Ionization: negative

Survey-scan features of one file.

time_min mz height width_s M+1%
7.77 157.864 6.1e0 4 -
7.77 162.892 5.1e0 5 -
7.78 199.800 1.3e1 8 -
7.78 101.943 5.9e0 10 -
7.79 206.969 1.1e1 4 -
7.79 135.899 6.3e0 5 -
7.80 127.867 2.9e1 11 -
7.81 122.891 9.1e0 5 -
7.82 160.838 2.4e1 10 -
7.82 102.945 2.3e1 8 -
7.82 195.807 2.2e1 6 -
7.82 169.901 5.1e0 3 -
7.83 128.929 6.1e0 4 -
7.85 164.839 1.2e1 3 -
7.86 137.006 3.9e1 10 -
7.86 170.830 3.1e1 15 -
7.86 195.810 2.2e1 3 -
7.86 100.929 1.3e1 10 -
7.86 155.861 5.1e0 4 -
7.86 146.884 5.1e0 4 -
7.87 103.924 1.1e1 10 -
7.87 138.862 5.0e0 4 -
7.88 141.867 1.4e1 14 -
7.88 161.869 9.1e0 4 -
7.89 159.870 1.6e1 9 -
7.89 207.832 8.1e0 6 -
7.90 187.852 7.1e0 6 -
7.92 174.833 1.3e1 4 -
7.92 134.893 1.2e1 5 -
7.92 162.838 2.8e1 12 -
7.92 160.844 2.5e1 4 -
7.92 101.939 9.3e0 5 -
7.94 178.978 9.1e0 8 -
7.95 123.904 5.4e0 4 -
7.95 177.838 5.1e0 3 -
7.96 137.009 4.1e1 6 -
7.96 127.870 2.8e1 19 -
7.96 173.874 1.4e1 4 -
7.96 145.926 8.1e0 5 -
7.97 102.949 2.2e1 19 -
7.97 157.865 6.1e0 6 -
7.97 174.832 1.1e1 4 -
7.97 129.873 7.3e0 2 -
7.98 112.986 7.1e0 2 -
7.98 122.893 7.1e0 2 -
7.99 562.094 3.4e1 9 -
7.99 170.832 3.1e1 28 -
7.99 117.926 1.5e1 12 -
7.99 206.971 1.2e1 2 -
7.99 143.862 7.3e0 3 -
7.99 118.984 6.1e0 4 -
7.99 136.862 5.4e0 5 -
7.99 634.048 5.2e0 4 -
8.00 115.917 2.6e1 19 -
8.00 102.945 1.9e1 4 -
8.01 174.827 1.3e1 4 -
8.01 517.127 8.1e0 4 -
8.02 563.097 3.0e1 6 -
8.02 100.933 1.3e1 4 -
8.02 183.009 1.1e1 4 -
8.02 476.092 9.1e0 3 -
8.03 168.838 2.3e1 9 -
8.03 122.895 6.9e0 5 -
8.04 162.835 2.8e1 5 -
8.06 134.984 1.2e1 6 -
8.06 118.989 7.9e0 3 -
8.06 129.872 5.1e0 4 -
8.07 125.871 3.9e1 41 -
8.07 174.830 1.6e1 7 -
8.07 145.932 9.1e0 3 -
8.08 197.807 2.5e1 12 -
8.08 160.839 2.1e1 11 -
8.08 146.937 1.3e1 9 -
8.08 103.918 1.3e1 12 -
8.09 161.862 1.4e1 3 -
8.09 618.016 4.1e0 4 -
8.10 195.806 1.8e1 3 -
8.11 183.016 1.5e1 3 -
8.12 145.928 1.1e1 5 -
8.13 172.832 2.7e1 13 -
8.13 182.865 6.1e0 6 -
8.13 118.927 8.4e0 4 -
8.13 128.927 4.6e0 6 -
8.14 165.856 7.1e0 3 -
8.14 134.871 7.1e0 4 -
8.15 159.868 1.6e1 6 -
8.15 157.862 7.1e0 4 -
8.15 171.900 5.1e0 2 -
8.17 125.875 3.4e1 8 -
8.17 563.106 2.2e1 4 -
8.17 174.825 1.7e1 7 -
8.18 141.863 1.1e1 9 -
8.19 160.840 2.6e1 9 -
8.19 183.013 1.5e1 4 -
8.19 153.872 8.6e0 4 -
8.20 172.827 2.6e1 7 -
8.20 100.931 1.7e1 9 -
8.22 199.809 1.5e1 5 -
8.22 152.899 4.3e0 4 -
8.23 101.944 7.9e0 6 -
